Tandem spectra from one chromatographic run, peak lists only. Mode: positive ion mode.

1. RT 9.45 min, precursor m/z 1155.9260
major, 10-100%: [352.2848,689.6433,1138.8973,1155.9199]
minor, 0-10%: [603.5335]

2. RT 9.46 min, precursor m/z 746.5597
major, 10-100%: [184.0728,287.2373,425.3994,552.6074,605.5465,711.6292,729.6404]
minor, 0-10%: [203.1787,269.2245,361.2699,604.5326,631.5619]

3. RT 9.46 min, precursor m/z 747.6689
major, 10-100%: [184.0725,361.2714,362.2805,425.3990,426.4024,605.5490,606.5505,712.6154,712.6465,730.6412,747.6674]
minor, 0-10%: [185.0760,265.2507,269.2287,270.2305,287.2347,288.2369,553.6031,632.5618,632.6076,745.2108]

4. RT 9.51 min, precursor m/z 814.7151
major, 10-100%: [184.0739,197.0811,198.0838,515.4087,517.4239,519.4402,543.4396,545.4557,547.4710,571.4715,573.4862,575.5019,597.4882,599.5024,601.5175,779.6472,796.6818,797.6575]
minor, 0-10%: [121.1020,185.0762,261.2219,263.2372,311.2592,337.2740,569.4548,634.6442,652.6624,812.0723]

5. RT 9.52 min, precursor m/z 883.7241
major, 10-100%: [184.0732,872.7086,883.7368]
minor, 0-10%: [601.5261,711.6238,835.6176,866.6917,873.7054]

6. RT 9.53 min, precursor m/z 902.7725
major, 10-100%: [603.5004,605.5106,717.6676,844.6787]
minor, 0-10%: [184.0738,589.5118,601.5221,617.5104,885.7593,895.6969,896.7145]

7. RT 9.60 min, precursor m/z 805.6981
major, 10-100%: [59.0628,690.6466,805.6998]
minor, 0-10%: [532.4114,577.5159,578.5212,747.6103,788.6393,803.1204]

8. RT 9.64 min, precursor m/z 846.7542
major, 10-100%: [184.0738,661.6109,788.6159]
minor, 0-10%: [100.1127,185.0770,493.4262,519.4388,547.4705,573.4868,811.6793]

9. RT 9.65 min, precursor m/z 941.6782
major, 10-100%: [195.0360,941.6796]
minor, 0-10%: [116.9694,747.6069,924.7766]

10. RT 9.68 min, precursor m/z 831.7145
major, 10-100%: [59.0632,690.6433,831.7133]
minor, 0-10%: [184.0732,339.2880,340.2933,394.4024,395.4078,604.5388,669.6616,689.6484,716.6581,795.6445,813.6945,814.6554]

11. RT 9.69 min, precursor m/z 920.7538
major, 10-100%: [575.5030,603.5344,885.7896,920.7527]
minor, 0-10%: [465.3579,467.3727,475.3789,477.3920,491.3735,493.3894,503.4058,507.3663,573.4872,577.5197,601.5169,605.5489,621.5391,631.5634,735.6349,757.6326,764.6414,774.6601,775.6677,903.7983]

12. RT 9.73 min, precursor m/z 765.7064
major, 10-100%: [465.3952,466.3952,468.4119,491.4121,492.4123,493.4281,494.4269,519.4421,520.4440,522.4548,524.4738,548.4746,549.4924,550.4891,576.5103,577.5170,578.5202]
minor, 0-10%: [59.0630,467.4061,495.4381,496.4441,521.4557,523.4747,552.5012,575.5054,604.5377,660.5891,748.6379]

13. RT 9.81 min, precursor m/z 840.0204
major, 10-100%: [184.0748,293.3085,550.5007,551.4811,552.5372,565.4908,573.4771,575.5073,578.5343,580.5286,655.5659,659.6574,762.5112,780.5937,780.6196,804.7500,821.6895,821.7154,822.6954,822.7238]
minor, 0-10%: [100.1146,264.2675,524.4818,579.5159,593.5146,655.5894,762.4866,774.5468]

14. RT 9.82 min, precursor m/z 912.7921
major, 10-100%: [601.5194,895.7337]
minor, 0-10%: [59.0632,88.0780,184.0741,599.5007,603.5315,613.4760,771.7153,901.7410]

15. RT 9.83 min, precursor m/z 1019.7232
major, 10-100%: [195.0362,1019.7177]
minor, 0-10%: [116.9681]

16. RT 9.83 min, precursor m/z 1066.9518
major, 10-100%: [427.3058,622.6074,640.6222,872.7061,1048.8950]
minor, 0-10%: [265.2642,602.5837,603.5893,604.5938,620.5967,621.5993,1031.9003,1049.9115]

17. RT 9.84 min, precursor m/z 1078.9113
major, 10-100%: [427.3061,634.6128,652.6230,1060.9095,1078.9208]
minor, 0-10%: [616.6019,1043.8988]

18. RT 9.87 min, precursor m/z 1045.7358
major, 10-100%: [195.0361,1045.7412]
minor, 0-10%: [116.9673,1042.4980]

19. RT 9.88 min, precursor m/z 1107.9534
major, 10-100%: [1031.9000,1072.9091,1090.9214,1107.9628]
minor, 0-10%: [628.6016,630.6153,646.6127]

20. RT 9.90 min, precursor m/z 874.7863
major, 10-100%: [100.1133,184.0742,185.0769,689.6442]
minor, 0-10%: [186.0776,871.9164]

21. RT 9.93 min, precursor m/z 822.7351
major, 10-100%: [549.4766,550.4799,551.4847,576.4985,822.7350]
minor, 0-10%: [520.4444,521.4467,522.4540,523.4592,524.4644,525.4675,547.4694,548.4722,574.4941,575.4937,577.5044,578.5127,579.5145,604.5336,605.5281,805.7145]

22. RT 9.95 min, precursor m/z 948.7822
major, 10-100%: [493.3871,603.5336,948.7828]
minor, 0-10%: [265.2545,339.2910,449.3666,465.3938,491.3748,503.4095,504.4147,505.4291,507.3685,509.3835,533.4228,549.4144,601.5188,631.5679,648.5638,649.5699,761.6537,763.6681,785.6647,791.6508,792.6687,802.6846,803.6955,900.7398,913.8311]

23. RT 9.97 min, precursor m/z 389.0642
major, 10-100%: [116.9685,195.0365,371.0554]
minor, 0-10%: [134.9789,389.0664]

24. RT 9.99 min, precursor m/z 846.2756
major, 10-100%: [546.4579,547.4694,548.4725,549.4775,573.4845,574.4871,575.4918,600.5046,602.5197,828.7116]
minor, 0-10%: [545.4551,550.4896,572.4734,576.5033,599.5013,601.5128,829.7147]

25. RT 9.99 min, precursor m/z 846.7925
major, 10-100%: [546.4577,547.4662,548.4716,549.4745,550.4883,551.4922,573.4828,574.4865,575.4890,577.5069,600.5043,601.5080,602.5201,603.5225,829.7134]
minor, 0-10%: [237.2211,263.2363,264.2402,545.4547,571.4672,572.4731,576.5029,599.4992,811.7038,844.0229]

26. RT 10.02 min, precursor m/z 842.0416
major, 10-100%: [184.0737,533.4600,535.4715,547.4733,561.4885,573.4854,661.6570]
minor, 0-10%: [125.0045,250.2498,251.2376,545.4413,547.5005,575.5113,575.5353,577.5092,600.5397,601.4964,601.5253,815.7163,824.6975]

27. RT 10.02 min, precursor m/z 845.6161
major, 10-100%: [545.4562,546.4595,547.4703,548.4728,549.4867,550.4912,571.4718,572.4752,573.4855,574.4880,575.5027,576.5054,599.5037,600.5067,601.5197,602.5221,810.7028,828.7121]
minor, 0-10%: [237.2221,261.2224,263.2381,264.2419,311.2595,312.2625,843.0259]

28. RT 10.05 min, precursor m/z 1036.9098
major, 10-100%: [618.6188,1018.8954,1036.9059]
minor, 0-10%: [195.0359,264.2700,600.6111,636.6299]

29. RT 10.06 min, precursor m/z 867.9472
major, 10-100%: [184.0732,547.4894,559.4744,561.4866,561.5139,573.4907,575.5060,580.5314,587.4955,599.5052,601.5235,850.8454]
minor, 0-10%: [88.0753,219.2098,263.2363,337.2711,523.4810,552.4921,564.8105,576.5100,589.5120,603.5406,615.5514,809.5853,849.7384,858.6935]

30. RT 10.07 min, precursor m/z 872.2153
major, 10-100%: [571.4722,572.4758,573.4864,574.4896,575.4998,576.5067,598.4911,599.5028,600.5062,601.5130,854.7302,855.7347]
minor, 0-10%: [184.0739,261.2223,263.2368,577.5086,597.4875,602.5215,836.7176]

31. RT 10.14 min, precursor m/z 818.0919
major, 10-100%: [184.0728,185.0762,519.4431,545.4763,547.4723,551.4863,573.4872,633.5664,760.6017]
minor, 0-10%: [186.0782,547.4902,548.4786,549.4938,551.5115,573.5214,760.5702]

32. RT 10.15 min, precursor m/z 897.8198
major, 10-100%: [575.5050,576.5071,597.4882,598.4905,599.5037,600.5068,601.5189,602.5226,626.5214,880.7463]
minor, 0-10%: [261.2220,337.2743,339.2906,573.4869,574.4902,625.5201,862.7382,894.8879]

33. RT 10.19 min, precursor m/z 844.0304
major, 10-100%: [184.0746,577.5277,659.5957]
minor, 0-10%: [185.0815,573.4834,577.4751,689.6516,808.6642]

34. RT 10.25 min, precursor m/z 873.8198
major, 10-100%: [263.2374,573.4835,574.4865,575.4979,576.5013,577.5162,578.5184,599.5007,600.5031,601.5145,602.5169,838.7339,856.7410]
minor, 0-10%: [237.2217,245.2267,264.2406,265.2526,311.2581,337.2736,339.2894,603.5352,604.5337,870.9702]

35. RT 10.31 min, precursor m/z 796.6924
major, 10-100%: [523.4706,551.5023]

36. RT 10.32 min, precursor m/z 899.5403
major, 10-100%: [599.5018,600.5046,601.5167,602.5192,603.5356,604.5372,864.7502,882.7593]
minor, 0-10%: [261.2220,263.2378,264.2405,265.2541,337.2748,339.2905,340.2942,575.5020,576.5073,628.5370,881.7566,896.8994]

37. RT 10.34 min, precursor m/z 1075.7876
major, 10-100%: [195.0365,1075.7869]
minor, 0-10%: [116.9682,881.7602]

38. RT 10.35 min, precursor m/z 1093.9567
major, 10-100%: [237.0830,667.6823,794.6823,1075.9637,1076.9398,1093.9678]
minor, 0-10%: [614.6318,632.6329,649.6479,666.6772,792.6660,899.7302]

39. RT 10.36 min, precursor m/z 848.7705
major, 10-100%: [549.4818,551.5010,575.4977,577.5121,603.5297,831.7388,848.7601]
minor, 0-10%: [237.2210,239.2368,265.2522,313.2731,339.2887,547.4687,551.0208,573.6645,577.0733,579.0944,846.0450]

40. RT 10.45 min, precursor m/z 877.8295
major, 10-100%: [575.5011,576.5059,577.5090,578.5139,579.5244,580.5270,602.5217,603.5248,604.5298,605.5396,606.5425,860.7669]
minor, 0-10%: [601.5146,874.9694]

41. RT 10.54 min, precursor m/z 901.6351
major, 10-100%: [601.5150,602.5186,603.5314,604.5334,884.7740]
minor, 0-10%: [263.2374,265.2531,339.2900,340.2933,578.5213,599.5015,600.5062,606.5494,628.5363,630.5513,866.7646,898.9094]

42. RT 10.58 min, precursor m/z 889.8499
major, 10-100%: [575.5031,576.5061,589.5187,590.5227,591.5343,592.5375,601.5183,602.5229,603.5330,604.5379,616.5366,618.5538,872.7747]
minor, 0-10%: [577.5134,615.5333,617.5491]

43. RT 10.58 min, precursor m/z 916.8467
major, 10-100%: [601.5176,602.5226,603.5252,615.5333,616.5375,617.5414,618.5535,619.5569,899.7966]
minor, 0-10%: [263.2376,588.5017,589.5125,590.5229,604.5435,605.5566,881.7885,913.9014]

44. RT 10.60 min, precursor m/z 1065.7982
major, 10-100%: [195.0359,870.6846,871.6928,871.7289,877.7986,907.7568,907.8013,1005.7618]
minor, 0-10%: [116.9687,181.1273,184.0694,578.5185,603.5316,871.6710,877.7726,1007.8173,1048.9331]

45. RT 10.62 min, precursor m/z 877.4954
major, 10-100%: [577.5167,578.5197,603.5325,604.5359,860.7775]
minor, 0-10%: [265.2548,575.5037,576.5065,605.5516,606.5509,874.9884]

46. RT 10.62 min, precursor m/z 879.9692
major, 10-100%: [577.5175,578.5218,579.5250,580.5280,604.5378,605.5412,606.5440]
minor, 0-10%: [603.5335,862.7839]

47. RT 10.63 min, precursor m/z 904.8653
major, 10-100%: [603.5322,604.5350,605.5378,887.7955]
minor, 0-10%: [265.2532,266.2570,576.5067,602.5197,606.5520,607.5534,901.9172]

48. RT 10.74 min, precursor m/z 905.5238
major, 10-100%: [603.5309,604.5370,605.5405,606.5447]
minor, 0-10%: [577.5122,602.5186,607.5558,608.5568,888.7986]

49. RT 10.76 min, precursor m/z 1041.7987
major, 10-100%: [195.0361,847.6902,1041.7976]
minor, 0-10%: [116.9680,907.7812]

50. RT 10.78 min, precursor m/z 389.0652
major, 10-100%: [116.9686,195.0364,371.0550]
minor, 0-10%: [134.9789,389.0649]

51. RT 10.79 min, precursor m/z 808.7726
major, 10-100%: [509.4908,535.5056,537.5207,549.4835,563.5351,791.7442,808.7700]

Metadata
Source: Mus musculus
Strain: BKS (C57BLKS/J)
Treatment: control diet
Time: 36 weeks of age
Material: sciatic nerve
Method: QTOF positive mode
Genotype: wild type
Study: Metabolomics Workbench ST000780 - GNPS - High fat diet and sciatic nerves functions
